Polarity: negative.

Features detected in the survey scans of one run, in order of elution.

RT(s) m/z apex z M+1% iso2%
939 376.714 1.8e1 - - -
939 1106.865 5.8e1 - - -
939 792.489 4.9e1 - - -
939 425.278 1.1e1 - - -
940 628.447 6.5e1 - - -
940 134.900 3.6e1 - - -
940 697.505 3.4e1 - - -
940 691.553 1.8e1 - - -
940 145.930 1.5e1 - - -
940 1034.818 1.3e1 - - -
940 600.447 2.0e1 - - -
940 387.712 1.4e1 - - -
941 451.337 6.1e1 - - -
941 805.636 3.4e1 - - -
941 979.778 1.7e1 - - -
941 485.287 3.9e1 - - -
941 274.798 3.9e1 - - -
942 764.591 1.8e1 - - -
942 1133.862 3.7e1 - - -
942 437.344 3.5e1 - - -
942 849.498 2.2e1 - - -
942 790.534 1.6e1 - - -
942 167.864 1.4e1 - - -
943 698.488 2.4e1 - - -
943 183.867 1.2e1 - - -
944 1033.780 2.2e1 - - -
944 901.689 2.5e1 - - -
944 466.343 2.1e1 - - -
944 1001.269 1.3e1 - - -
945 381.283 2.7e1 - - -
945 267.797 1.3e1 - - -
945 374.718 1.9e1 - - -
945 213.864 1.1e1 - - -
946 669.507 3.6e1 - - -
946 686.493 2.5e1 - - -
946 141.934 1.0e1 - - -
946 465.336 6.7e1 - - -
946 216.859 6.2e1 - - -
946 114.938 4.6e1 - - -
946 966.806 2.2e1 - - -
